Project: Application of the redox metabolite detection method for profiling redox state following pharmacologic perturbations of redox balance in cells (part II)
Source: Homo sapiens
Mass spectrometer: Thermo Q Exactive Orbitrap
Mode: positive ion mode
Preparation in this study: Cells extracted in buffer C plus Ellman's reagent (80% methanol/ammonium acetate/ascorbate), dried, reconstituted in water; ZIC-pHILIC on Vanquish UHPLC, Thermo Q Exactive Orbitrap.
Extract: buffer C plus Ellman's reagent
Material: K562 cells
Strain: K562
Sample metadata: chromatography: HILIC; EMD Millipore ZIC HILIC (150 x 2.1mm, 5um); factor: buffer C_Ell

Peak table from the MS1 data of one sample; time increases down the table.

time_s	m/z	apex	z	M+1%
667	274.014	1.7e5	-	-
667	240.142	1.4e5	-	-
667	913.005	1.3e5	-	-
667	737.993	1.1e5	-	-
667	250.092	8.4e4	-	-
667	400.243	8.2e4	-	-
667	274.971	8.2e4	-	-
667	158.027	6.8e4	-	-
667	166.107	6.2e4	-	-
667	787.600	6.1e4	-	-
667	383.217	5.7e4	-	-
667	426.089	5.4e4	-	-
667	319.160	5.3e4	-	-
667	832.036	4.9e4	-	-
669	589.043	7.9e5	1	17
669	188.175	6.0e5	-	-
669	338.341	5.4e5	-	-
669	426.990	2.0e5	-	-
669	611.024	1.8e5	-	-
669	282.096	1.5e5	-	-
669	254.086	1.1e5	-	-
669	753.968	8.3e4	-	-
669	125.090	8.0e4	-	-
669	225.071	7.0e4	-	-
669	163.075	6.7e4	-	-
669	166.086	6.1e4	-	-
669	173.055	5.5e4	-	-
669	612.118	5.3e4	-	-
669	399.249	5.0e4	-	-
669	150.026	4.8e4	-	-
669	193.133	4.8e4	-	-
672	303.047	1.1e6	1	10
672	300.107	7.8e5	1	17
672	191.066	7.2e5	-	-
672	529.986	5.1e5	-	-
672	744.081	4.9e5	1	23
672	538.083	2.6e5	-	-
672	138.055	2.4e5	-	-
672	364.064	1.6e5	-	-
672	551.967	1.1e5	-	-
672	334.123	1.0e5	-	-
672	266.088	9.6e4	-	-
672	253.102	8.6e4	-	-
672	220.117	6.9e4	-	-
672	366.115	6.1e4	-	-
672	250.187	5.5e4	-	-
672	450.018	5.2e4	-	-
672	278.202	5.1e4	-	-
672	287.221	5.1e4	-	-
674	372.544	2.6e5	-	-
674	343.039	2.3e5	-	-
674	383.399	1.7e5	-	-
674	290.123	1.2e5	-	-
674	172.060	1.1e5	-	-
674	172.169	6.8e4	-	-
674	130.086	6.4e4	-	-
674	172.133	5.6e4	-	-
676	306.094	2.2e5	-	-
676	333.057	2.0e5	-	-
676	233.124	1.9e5	-	-
676	321.057	9.3e4	-	-
676	665.038	9.1e4	-	-
676	448.362	8.2e4	-	-
676	495.156	7.1e4	-	-
676	198.127	6.5e4	-	-
676	247.093	5.5e4	-	-
676	89.060	4.8e4	-	-
678	261.036	9.5e5	1	5
678	207.005	5.9e5	-	-
678	278.063	4.9e5	-	-
678	134.045	4.8e5	-	-
678	521.066	2.9e5	-	-
678	768.030	1.7e5	-	-
678	378.186	1.7e5	-	-
678	222.108	1.7e5	-	-
678	437.079	1.5e5	-	-
678	790.011	1.5e5	-	-
678	88.039	1.1e5	-	-
678	488.163	1.1e5	-	-
678	373.049	9.0e4	-	-
678	298.992	8.1e4	-	-
678	241.081	6.2e4	-	-
678	145.049	5.0e4	-	-
678	74.060	4.9e4	-	-
678	116.034	4.9e4	-	-
678	300.201	4.8e4	-	-
678	332.330	4.7e4	-	-
680	243.026	9.8e5	-	-
680	631.169	6.8e5	1	22
680	449.076	4.3e5	-	-
680	408.160	4.0e5	1	16
680	199.032	3.9e5	-	-
680	287.087	3.6e5	-	-
680	343.053	3.0e5	-	-
680	587.109	2.3e5	-	-
680	543.048	2.1e5	-	-
680	362.118	2.0e5	-	-
680	228.232	1.7e5	-	-
680	159.040	1.5e5	-	-
680	158.044	1.5e5	-	-
680	366.069	1.3e5	-	-
680	431.101	1.1e5	-	-
680	402.977	1.1e5	-	-
680	475.202	1.0e5	-	-
680	109.028	1.0e5	-	-
680	269.076	9.7e4	-	-
680	298.052	9.1e4	-	-
680	391.181	7.5e4	-	-
680	469.010	6.2e4	-	-
680	184.062	6.0e4	-	-
680	72.081	5.4e4	-	-
680	195.076	5.3e4	-	-
680	211.169	4.7e4	-	-
683	260.052	1.0e5	-	-
683	428.274	9.9e4	-	-
683	538.164	7.5e4	-	-
683	351.068	7.2e4	-	-
683	431.383	6.9e4	-	-
683	490.993	6.6e4	-	-
683	156.989	5.1e4	-	-
685	484.276	8.1e5	1	25
685	140.994	4.3e5	-	-
685	243.073	2.1e5	-	-
685	391.043	1.6e5	-	-
685	177.113	6.2e4	-	-
685	203.142	5.3e4	-	-
687	187.000	9.7e5	1	4
687	746.097	6.5e5	1	24
687	284.196	5.3e5	-	-
687	370.073	2.1e5	-	-
687	373.552	1.3e5	-	-
687	204.147	9.5e4	-	-
687	204.026	7.6e4	-	-
687	358.233	6.9e4	-	-
687	174.127	5.7e4	-	-
689	442.146	5.5e5	1	20
689	208.982	4.4e5	-	-
689	404.024	2.2e5	-	-
689	290.145	1.9e5	-	-
689	295.093	1.5e5	-	-
689	464.128	1.2e5	-	-
689	336.139	9.5e4	-	-
689	291.082	8.3e4	-	-
689	328.940	5.4e4	-	-
689	649.930	5.3e4	-	-
691	304.161	3.1e5	-	-
691	230.964	1.9e5	-	-
691	263.087	1.5e5	-	-
691	706.081	1.4e5	-	-
691	181.008	1.2e5	-	-
691	768.078	1.2e5	-	-
691	252.992	1.0e5	-	-
691	551.967	8.2e4	-	-
691	374.155	6.8e4	-	-
691	426.006	6.5e4	-	-
691	147.113	4.7e4	-	-
693	645.130	3.3e5	1	26
693	706.225	1.6e5	-	-
693	323.068	1.4e5	-	-
693	360.139	8.8e4	-	-
693	450.018	8.2e4	-	-
693	667.112	7.6e4	-	-
693	380.857	7.0e4	-	-
693	189.179	6.9e4	-	-
693	265.055	5.9e4	-	-
693	261.242	5.1e4	-	-
693	240.924	4.7e4	-	-
696	206.055	1.4e5	-	-
696	244.190	1.2e5	-	-
696	372.951	6.8e4	-	-
696	350.922	4.9e4	-	-
696	383.217	4.8e4	-	-
698	262.906	2.1e5	-	-
698	262.139	7.3e4	-	-
698	382.865	6.6e4	-	-
698	290.097	5.1e4	-	-
700	142.948	5.3e5	-	-
700	618.072	2.6e5	-	-
700	340.080	2.1e5	-	-
700	617.696	1.1e5	-	-
700	371.264	5.7e4	-	-
700	174.998	5.4e4	-	-
700	177.957	5.2e4	-	-
700	332.330	5.1e4	-	-
700	300.891	4.9e4	-	-
702	705.938	1.5e5	-	-
702	201.984	1.4e5	-	-
702	618.448	1.2e5	-	-
702	164.930	1.2e5	-	-
702	203.006	6.9e4	-	-
702	237.107	6.5e4	-	-
704	205.154	7.1e5	1	11
704	332.911	7.8e4	-	-
704	489.964	6.3e4	-	-
704	131.162	5.5e4	-	-
704	250.187	5.5e4	-	-
707	238.037	3.3e5	-	-
707	150.979	2.4e5	-	-
707	212.953	2.3e5	-	-
707	190.971	2.2e5	-	-
707	467.996	1.7e5	-	-
707	285.199	9.0e4	-	-
707	184.066	7.6e4	-	-
707	200.183	4.9e4	-	-
709	168.989	4.2e5	-	-
709	234.076	3.7e5	-	-
709	617.821	2.0e5	2	54
709	484.116	7.5e4	-	-
709	447.346	5.1e4	-	-
711	277.102	1.0e6	1	10
711	454.096	4.7e5	1	15
711	158.165	3.2e5	-	-
711	259.092	2.7e5	-	-
711	657.122	2.4e5	1	29
711	618.197	2.3e5	-	-
711	129.138	2.2e5	-	-
711	175.119	1.4e5	-	-
711	309.165	1.3e5	-	-
711	706.368	1.3e5	-	-
711	308.081	1.2e5	2	28
711	476.078	1.1e5	-	-
711	619.165	1.1e5	-	-
711	669.078	1.0e5	-	-
711	218.984	9.1e4	-	-
711	164.128	8.4e4	-	-
711	112.112	6.5e4	-	-
711	173.103	6.2e4	-	-
711	232.042	5.8e4	-	-
711	679.103	5.5e4	-	-
711	143.039	5.1e4	-	-
711	261.120	4.8e4	-	-
711	172.097	4.8e4	-	-
711	671.073	4.7e4	-	-
713	444.031	5.3e5	1	12
713	147.113	3.6e5	-	-
713	590.089	3.1e5	1	22
713	130.086	1.8e5	-	-
713	399.144	1.3e5	-	-
713	298.186	1.2e5	-	-
713	466.012	9.2e4	-	-
713	129.102	8.2e4	-	-
713	612.070	7.9e4	-	-
713	706.511	7.4e4	-	-
713	651.107	7.3e4	-	-
713	749.080	7.0e4	-	-
713	169.133	6.4e4	-	-
713	72.081	5.9e4	-	-
713	167.106	4.7e4	-	-
713	287.221	4.7e4	-	-
715	285.068	1.7e5	-	-
717	271.053	1.8e5	-	-
720	299.013	2.5e5	-	-
720	617.947	2.2e5	-	-
720	257.153	8.0e4	-	-
720	184.082	7.7e4	-	-
720	702.896	5.3e4	-	-
720	149.060	4.7e4	-	-
722	528.941	3.5e5	-	-
722	604.921	2.4e5	1	21
722	626.901	1.6e5	-	-
722	212.087	1.3e5	-	-
722	522.921	1.3e5	-	-
722	620.898	1.2e5	-	-
722	540.932	9.8e4	-	-
722	828.588	9.2e4	-	-
722	648.888	8.6e4	-	-
722	282.221	6.6e4	-	-
722	694.994	6.1e4	-	-
722	231.061	5.4e4	-	-
722	74.060	4.9e4	-	-
722	238.180	4.8e4	-	-
722	742.988	4.8e4	-	-
724	547.971	6.5e5	1	22
724	563.948	2.4e5	-	-
724	617.821	1.7e5	-	-
724	990.916	1.4e5	-	-
724	184.064	1.1e5	-	-
724	139.050	9.2e4	-	-
724	138.055	6.9e4	-	-
724	525.955	6.2e4	-	-
724	213.015	5.7e4	-	-
724	285.183	5.5e4	-	-
724	166.107	4.8e4	-	-
726	259.021	9.8e5	1	7
726	194.084	4.1e5	-	-
726	277.031	3.0e5	-	-
726	322.089	2.4e5	-	-
726	968.941	2.0e5	-	-
726	97.029	1.2e5	-	-
726	499.002	1.1e5	-	-
726	97.027	1.1e5	-	-
726	530.033	9.9e4	-	-
726	724.215	9.1e4	-	-
726	288.083	6.9e4	-	-
726	337.007	6.6e4	-	-
726	202.997	6.4e4	-	-
726	125.000	6.1e4	-	-
726	150.026	5.4e4	-	-
726	724.358	5.1e4	-	-
728	506.958	1.0e6	-	-
728	310.008	6.3e5	-	-
728	523.971	4.5e5	1	17
728	621.937	4.4e5	1	25
728	292.981	3.9e5	-	-
728	524.955	3.2e5	-	-
728	338.039	2.4e5	-	-
728	212.043	2.2e5	-	-
728	142.938	1.9e5	-	-
728	422.035	1.8e5	-	-
728	176.994	1.7e5	-	-
728	243.026	1.7e5	-	-
728	405.008	1.5e5	-	-
728	637.915	1.3e5	-	-
728	212.106	1.3e5	-	-
728	314.963	1.2e5	-	-
728	137.983	1.2e5	-	-
728	140.995	1.1e5	-	-
728	225.015	1.1e5	-	-
728	190.034	8.7e4	-	-
728	642.870	8.3e4	-	-
728	218.974	8.1e4	-	-
728	474.991	7.7e4	-	-
728	724.071	6.9e4	-	-
728	400.243	6.6e4	-	-
728	399.249	6.1e4	-	-
728	719.914	6.0e4	-	-
728	985.966	5.9e4	-	-
728	109.028	5.7e4	-	-
728	185.070	5.4e4	-	-
728	309.128	4.7e4	-	-
731	193.034	5.2e5	-	-
731	417.969	5.1e5	-	-
731	175.023	3.6e5	-	-
731	386.060	3.4e5	-	-
731	147.029	2.9e5	-	-
731	139.002	2.9e5	-	-
731	129.018	2.1e5	-	-
731	264.071	2.1e5	-	-
731	127.039	1.5e5	-	-
731	339.344	1.4e5	-	-
731	439.938	9.8e4	-	-
731	207.005	8.4e4	-	-
731	152.056	8.3e4	-	-
731	723.929	8.2e4	-	-
731	384.076	7.6e4	-	-
731	439.952	7.5e4	-	-
731	215.094	7.4e4	-	-
731	312.970	7.2e4	-	-
731	208.045	6.9e4	-	-
731	475.166	6.3e4	-	-
731	712.076	5.3e4	-	-
733	238.091	4.2e5	-	-
733	824.970	3.2e5	1	20
733	710.506	2.5e5	-	-
733	846.947	2.4e5	1	22
733	482.934	1.8e5	-	-
733	212.084	1.6e5	-	-
733	364.202	1.4e5	1	36
733	868.930	1.2e5	-	-
733	698.970	1.2e5	-	-
733	320.060	9.6e4	-	-
733	262.887	8.5e4	-	-
733	289.139	8.5e4	-	-
733	340.018	8.0e4	-	-
733	378.958	8.0e4	-	-
733	340.062	7.6e4	-	-
733	723.786	6.3e4	-	-
733	862.917	5.9e4	-	-
733	225.071	5.6e4	-	-
733	139.018	5.2e4	-	-
733	166.086	4.9e4	-	-
733	538.162	4.7e4	-	-
733	212.080	4.7e4	-	-
735	256.029	2.8e5	-	-
735	416.985	1.8e5	-	-
735	297.056	1.8e5	-	-
735	680.997	1.1e5	-	-
735	702.980	1.0e5	-	-
735	274.040	8.4e4	-	-
735	400.969	7.6e4	-	-
735	230.990	6.8e4	-	-
735	141.091	5.4e4	-	-
735	123.117	5.0e4	-	-
737	724.962	6.2e4	-	-
737	178.122	5.6e4	-	-
739	464.081	4.6e5	1	16
739	191.164	1.4e5	-	-
741	621.443	6.5e5	-	-
741	621.818	1.5e5	-	-
741	823.985	8.7e4	-	-
741	372.034	6.9e4	-	-
741	372.065	4.7e4	-	-
744	710.220	6.8e5	-	-
744	621.568	4.1e5	-	-
744	606.084	3.1e5	1	24
744	621.066	2.2e5	-	-
744	603.937	1.1e5	-	-
744	845.965	1.0e5	-	-
744	257.153	8.2e4	-	-
744	628.065	6.8e4	-	-
